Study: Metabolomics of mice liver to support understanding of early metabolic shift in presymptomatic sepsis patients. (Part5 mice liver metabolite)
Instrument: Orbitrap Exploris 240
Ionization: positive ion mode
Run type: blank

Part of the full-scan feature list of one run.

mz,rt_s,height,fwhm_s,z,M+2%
401.338,644,2.5e5,4,-,-
543.842,644,8.3e4,45,-,-
113.096,644,6.8e4,9,-,-
336.311,644,6.4e4,11,-,-
579.361,644,1.0e5,5,-,-
564.359,644,7.3e4,10,-,-
683.424,645,3.6e5,6,2,-
645.498,645,1.8e5,5,-,-
518.812,645,8.4e4,9,-,-
237.185,645,7.4e4,14,-,-
139.075,645,7.0e4,15,-,-
206.988,645,5.7e4,7,-,-
565.855,646,9.5e4,9,-,-
337.272,646,5.9e4,3,-,-
601.471,646,1.6e5,7,-,-
467.875,646,9.5e4,21,-,-
125.032,646,6.3e4,12,-,-
521.773,647,7.7e4,6,-,-
215.126,647,5.7e4,8,-,-
183.174,648,8.6e4,63,-,-
477.301,648,8.2e4,10,-,-
135.117,648,7.6e4,27,-,-
479.371,648,7.5e4,13,-,-
529.382,648,7.2e4,4,-,-
197.117,648,6.7e4,11,-,-
193.159,648,6.1e4,5,-,-
517.778,648,7.9e4,15,-,-
253.143,648,6.6e4,11,-,-
440.869,648,6.0e4,6,-,-
446.801,648,5.8e4,5,-,-
415.211,649,8.1e4,9,-,-
503.799,649,6.8e4,4,-,-
246.178,649,6.8e4,6,-,-
355.287,649,6.5e4,6,-,-
174.962,649,6.3e4,4,-,-
576.377,650,3.1e5,5,-,-
834.603,650,1.2e5,7,-,-
787.603,650,1.0e5,5,-,-
313.310,650,7.7e4,56,-,-
244.191,650,7.7e4,9,-,-
548.452,650,7.0e4,19,-,-
129.048,650,6.0e4,9,-,-
221.117,650,9.2e4,120,-,-
129.055,650,8.3e4,14,-,-
88.087,650,6.1e4,7,-,-
287.269,650,6.0e4,7,-,-
281.247,651,1.5e5,125,-,-
507.369,651,9.3e4,3,-,-
337.932,651,6.0e4,14,-,-
504.389,652,1.3e5,26,-,-
716.516,652,1.2e5,10,-,-
358.308,652,1.0e5,9,-,-
434.852,652,8.4e4,18,-,-
649.303,652,7.2e4,4,-,-
193.122,652,6.7e4,5,-,-
75.811,652,5.2e4,5,-,-
485.356,652,1.7e5,5,-,-
507.793,652,8.9e4,26,-,-
363.311,652,8.8e4,5,-,-
230.183,652,6.8e4,5,-,-
347.125,652,6.1e4,5,-,-
424.363,653,3.5e5,7,-,-
463.342,653,1.8e5,4,-,-
336.326,654,3.1e5,12,1,-
467.875,654,8.7e4,22,-,-
98.079,654,7.4e4,11,-,-
602.429,654,7.2e4,5,-,-
190.988,654,5.9e4,9,-,-
319.284,654,8.1e4,22,-,-
702.537,654,7.8e4,9,-,-
327.078,654,7.3e4,20,-,-
135.102,654,7.2e4,11,-,-
246.862,654,6.6e4,11,-,-
503.887,655,2.3e5,17,-,-
694.496,655,1.5e5,139,-,-
441.330,655,1.5e5,5,-,-
291.232,655,9.8e4,3,-,-
580.416,655,9.4e4,13,-,-
86.060,655,9.0e4,117,-,-
103.075,655,7.5e4,14,-,-
291.195,655,6.9e4,9,-,-
620.404,656,2.3e5,5,-,-
244.227,656,7.9e4,8,-,-
313.177,656,7.7e4,5,-,-
446.802,656,7.6e4,3,-,-
174.962,656,6.9e4,3,-,-
619.527,656,6.8e4,13,-,-
472.780,656,6.4e4,5,-,-
229.143,656,5.6e4,6,-,-
207.174,656,5.4e4,6,-,-
540.447,656,4.1e5,5,1,-
558.403,656,1.1e5,5,2,-
365.303,656,9.3e4,40,-,-
337.272,656,6.0e4,6,-,-
820.600,657,1.3e5,3,-,-
471.796,657,7.3e4,5,-,-
481.817,657,6.2e4,5,-,-
141.001,657,5.3e4,3,-,-
420.319,658,9.8e4,59,-,-
114.066,658,6.6e4,14,-,-
336.311,658,6.6e4,4,-,-
368.425,658,3.3e5,71,-,-
584.437,658,2.7e5,6,1,-
421.340,658,1.1e5,4,-,-
70.065,658,7.4e4,31,-,-
776.573,659,1.8e5,5,-,-
468.289,659,1.2e5,5,-,-
397.304,659,1.0e5,3,-,-
469.295,659,1.0e5,16,-,-
99.080,659,8.2e4,20,-,-
477.302,659,7.3e4,5,-,-
237.185,659,6.4e4,5,-,-
732.547,660,3.6e5,5,1,-
244.191,660,9.4e4,30,-,-
223.169,660,8.0e4,39,-,-
600.698,660,7.8e4,22,-,-
284.267,660,6.6e4,5,-,-
492.364,660,1.1e5,6,-,-
514.376,660,9.1e4,14,-,-
658.510,660,8.6e4,12,-,-
277.180,660,8.3e4,14,-,-
369.384,660,8.1e4,9,-,-
431.777,660,7.7e4,9,-,-
296.899,660,7.3e4,24,-,-
109.065,660,6.9e4,7,-,-
540.411,661,2.8e5,6,-,-
512.795,661,8.5e4,83,-,-
461.363,661,7.9e4,15,-,-
99.044,661,7.7e4,3,-,-
185.154,661,7.1e4,26,-,-
255.232,662,3.7e5,7,-,-
584.473,662,2.4e5,5,-,-
237.221,662,1.8e5,6,-,-
700.264,662,1.1e5,93,-,-
664.429,662,1.1e5,3,-,-
242.248,662,8.1e4,4,-,-
230.890,662,6.7e4,6,-,-
518.813,662,5.8e4,5,-,-
470.351,662,9.3e4,8,-,-
85.101,662,8.7e4,55,-,-
249.206,662,8.2e4,41,-,-
248.258,662,7.8e4,3,-,-
125.032,662,7.5e4,11,-,-
213.185,662,7.0e4,10,-,-
760.541,663,8.1e4,4,-,-
495.224,663,7.2e4,24,-,-
287.269,663,6.8e4,7,-,-
769.557,664,1.6e5,119,-,-
716.515,664,1.3e5,5,-,-
787.604,664,6.4e4,4,-,-
163.075,664,6.1e4,11,-,-
952.578,664,2.2e5,5,1,-
496.385,664,2.1e5,7,-,-
99.080,664,7.4e4,36,-,-
624.237,664,7.1e4,22,-,-
187.096,664,6.6e4,3,-,-
300.290,664,6.3e4,10,-,-
485.306,665,3.4e5,7,1,-
71.086,665,2.5e5,20,-,-
89.085,665,9.6e4,121,-,-
183.138,665,8.8e4,46,-,-
587.868,665,7.5e4,6,-,-
119.086,665,6.4e4,6,-,-
908.552,666,3.1e5,6,1,-
429.240,666,1.7e5,11,-,-
463.293,666,1.3e5,6,2,-
452.358,666,1.2e5,11,-,-
708.457,666,1.2e5,4,-,-
286.274,666,1.0e5,9,-,-
377.326,666,6.9e4,5,-,-
187.133,666,6.8e4,26,-,-
672.490,666,1.9e5,5,-,-
565.855,666,9.0e4,12,-,-
269.211,666,7.8e4,14,-,-
359.243,666,6.8e4,13,-,-
312.363,667,1.8e5,11,-,-
422.327,667,1.1e5,13,-,-
279.232,667,9.2e4,70,-,-
517.778,667,8.0e4,15,-,-
98.079,667,6.7e4,5,-,-
864.526,668,4.2e5,5,1,-
358.368,668,1.9e5,5,-,-
150.027,668,1.0e5,28,-,-
716.437,668,9.5e4,9,-,-
168.102,668,7.3e4,9,-,-
127.075,668,7.2e4,47,-,-
215.127,668,6.2e4,4,-,-
352.321,668,8.6e4,7,-,-
649.303,668,8.0e4,48,-,-
113.132,668,7.7e4,5,-,-
174.962,668,7.1e4,20,-,-
628.463,669,2.1e5,6,1,-
193.122,669,8.6e4,34,-,-
477.301,669,8.2e4,5,-,-
129.055,669,7.7e4,8,-,-
202.144,669,6.8e4,8,-,-
790.588,669,9.2e4,6,-,-
282.204,669,8.5e4,11,-,-
253.180,669,7.8e4,28,-,-
131.070,669,7.7e4,25,-,-
233.175,669,7.2e4,11,-,-
313.177,669,6.0e4,8,-,-
103.050,669,6.0e4,6,-,-
89.071,670,8.3e4,49,-,-
834.604,670,7.8e4,11,-,-
469.329,670,6.8e4,5,-,-
152.969,670,6.0e4,9,-,-
297.240,671,2.2e5,5,-,-
213.185,671,7.4e4,24,-,-
311.258,671,6.4e4,5,-,-
177.956,671,5.6e4,4,-,-
292.285,671,3.3e5,5,-,-
659.287,671,3.0e5,5,-,-
637.305,671,2.5e5,7,1,-
512.316,671,1.6e5,5,-,-
675.262,671,1.2e5,5,-,-
167.034,671,7.2e4,11,-,-
407.337,672,1.4e5,4,-,-
513.322,672,1.1e5,35,-,-
84.044,672,9.9e4,170,-,-
139.112,672,8.6e4,35,-,-
103.075,672,8.0e4,20,-,-
477.301,673,8.2e4,30,-,-
125.032,673,8.0e4,22,-,-
659.513,673,8.0e4,4,-,-
209.190,673,7.8e4,7,-,-
415.211,673,6.6e4,8,-,-
97.101,673,6.4e4,20,-,-
341.267,673,1.1e5,3,-,-
434.852,673,8.8e4,179,-,-
573.359,673,8.1e4,7,-,-
631.392,673,7.9e4,11,-,-
139.075,673,7.4e4,9,-,-
75.811,673,7.1e4,57,-,-
225.185,673,6.7e4,8,-,-
331.889,673,6.7e4,5,-,-
189.112,674,7.8e4,45,-,-
111.080,674,7.5e4,36,-,-
225.111,674,5.4e4,3,-,-
541.414,675,7.3e4,3,-,-
684.203,675,6.9e4,6,-,-
732.447,675,3.7e5,6,1,-
411.319,675,1.0e5,3,-,-
267.230,675,7.6e4,18,-,-
309.240,676,1.4e5,6,-,-
359.243,676,7.7e4,17,-,-
196.126,676,7.2e4,12,-,-
88.022,676,6.8e4,9,-,-
177.956,676,6.3e4,22,-,-
269.248,677,3.9e5,5,-,-
556.342,677,1.4e5,5,-,-
557.347,677,1.3e5,7,-,-
481.817,677,1.1e5,20,-,-
129.055,677,9.0e4,14,-,-
183.174,677,6.1e4,8,-,-
661.312,677,2.8e5,90,-,-
496.385,677,1.9e5,5,-,-
448.335,677,1.0e5,6,-,-
600.698,677,7.3e4,7,-,-
237.185,677,6.7e4,18,-,-
495.224,677,6.5e4,14,-,-
215.126,677,6.3e4,10,-,-
688.421,678,3.0e5,5,1,-
601.373,678,1.4e5,9,-,-
315.253,678,9.0e4,7,-,-
518.813,678,6.8e4,11,-,-
256.300,678,6.6e4,5,-,-
280.263,679,2.4e5,5,-,-
535.335,679,8.2e4,18,-,-
193.143,679,8.1e4,7,-,-
527.435,679,7.2e4,7,-,-
571.461,679,6.6e4,7,-,-
192.008,679,5.9e4,9,-,-
288.290,679,5.8e4,6,-,-
644.394,679,2.5e5,6,1,-
684.297,679,1.2e5,76,-,-
479.371,679,7.9e4,19,-,-
331.889,679,7.0e4,7,-,-
306.300,679,6.5e4,9,-,-
470.812,679,6.5e4,6,-,-
103.050,679,6.0e4,4,-,-
600.368,680,1.7e5,6,-,-
452.358,680,8.8e4,5,-,-
67.054,680,7.4e4,7,-,-
744.553,680,6.3e4,5,-,-
207.174,680,6.1e4,10,-,-
349.237,681,2.0e5,5,-,-
834.608,681,9.1e4,12,-,-
267.268,681,8.3e4,5,-,-
114.066,681,7.4e4,84,-,-
239.200,681,6.9e4,5,-,-
287.269,681,6.2e4,7,-,-
426.324,681,1.5e5,7,2,-
336.326,681,5.6e4,5,-,-
289.274,682,1.9e5,41,-,-
404.312,682,9.7e4,7,-,-
206.089,682,8.9e4,48,-,-
135.117,682,8.0e4,26,-,-
760.463,682,7.3e4,15,-,-
791.592,682,7.2e4,7,-,-
478.368,682,6.5e4,5,-,-
747.567,683,1.1e5,14,-,-
564.359,683,8.9e4,41,-,-
257.190,683,8.5e4,6,-,-
631.392,683,7.0e4,7,-,-
172.170,683,5.8e4,5,-,-
350.327,683,1.5e5,27,-,-
297.242,683,7.8e4,7,-,-
595.371,683,7.6e4,5,-,-
121.954,683,6.3e4,5,-,-
190.988,683,6.1e4,12,-,-
790.588,684,1.6e5,10,-,-
691.350,684,1.4e5,55,-,-
543.842,684,1.0e5,5,-,-
514.377,684,6.8e4,7,-,-
551.346,684,6.4e4,7,-,-
716.437,684,6.4e4,5,-,-
746.562,685,3.1e5,8,-,-
70.073,685,7.0e4,18,-,-
343.296,685,6.7e4,9,-,-
150.112,685,6.6e4,11,-,-
193.970,685,8.5e4,51,-,-
243.195,685,8.1e4,27,-,-
152.969,685,7.8e4,7,-,-
296.899,685,7.8e4,17,-,-
369.384,685,7.6e4,4,-,-
206.988,686,8.0e4,14,-,-
354.270,686,7.6e4,23,-,-
73.969,686,6.4e4,5,-,-
181.987,686,6.1e4,3,-,-
221.154,686,5.3e4,7,-,-
136.990,687,8.5e4,24,-,-
549.455,687,8.0e4,10,-,-
144.983,687,7.7e4,53,-,-
183.174,687,7.4e4,10,-,-
199.133,687,7.2e4,16,-,-
503.799,687,5.9e4,4,-,-
257.247,687,8.2e4,48,-,-
617.385,687,7.5e4,6,-,-
230.183,687,7.0e4,11,-,-
472.780,687,6.9e4,20,-,-
144.066,688,8.6e4,31,-,-
246.862,688,7.4e4,25,-,-
624.236,688,7.1e4,16,-,-
143.107,688,6.1e4,6,-,-
185.154,688,6.0e4,9,-,-
549.507,688,5.9e4,7,-,-
89.964,689,8.9e4,8,-,-
127.112,689,7.8e4,27,-,-
253.946,689,5.7e4,8,-,-
554.409,689,1.9e5,21,-,-
609.380,689,1.1e5,6,-,-
119.086,689,7.3e4,9,-,-
255.158,690,8.6e4,115,-,-
97.101,690,6.6e4,12,-,-
150.112,690,6.4e4,7,-,-
193.159,690,6.3e4,5,-,-
241.143,690,5.6e4,5,-,-
285.298,691,8.0e4,10,-,-
111.080,691,7.6e4,11,-,-
470.351,691,8.2e4,5,-,-
548.452,692,2.0e5,24,-,-
469.329,692,8.2e4,44,-,-
489.314,692,7.3e4,7,-,-
369.384,692,7.0e4,11,-,-
207.159,692,6.4e4,7,-,-
230.890,692,6.3e4,5,-,-
87.084,693,2.5e5,27,-,-
543.842,693,7.6e4,7,-,-
619.527,693,7.5e4,24,-,-
98.079,693,7.2e4,25,-,-
565.855,693,6.9e4,14,-,-
600.698,693,6.8e4,26,-,-
113.096,693,6.4e4,19,-,-
422.311,693,5.7e4,6,-,-
313.178,693,5.2e4,4,-,-
573.358,694,8.1e4,14,-,-
135.102,694,6.8e4,5,-,-
106.086,694,6.6e4,6,-,-
469.295,694,5.6e4,4,-,-
148.097,695,8.0e4,9,-,-
181.987,695,7.8e4,7,-,-
320.920,695,6.1e4,7,-,-
513.322,696,1.0e5,26,-,-
269.211,696,8.9e4,51,-,-
470.811,696,7.3e4,15,-,-
267.231,696,6.9e4,5,-,-
331.889,696,6.2e4,4,-,-
244.191,696,7.8e4,18,-,-
624.236,696,7.7e4,26,-,-
215.126,696,7.3e4,7,-,-
168.102,696,6.7e4,6,-,-
556.442,696,6.4e4,10,-,-
540.447,696,5.5e4,6,-,-
395.355,697,7.6e4,5,-,-
315.134,697,6.9e4,17,-,-
143.107,697,6.5e4,17,-,-
471.795,697,5.8e4,5,-,-
371.363,698,3.0e5,5,1,-
665.460,698,1.2e5,195,-,-
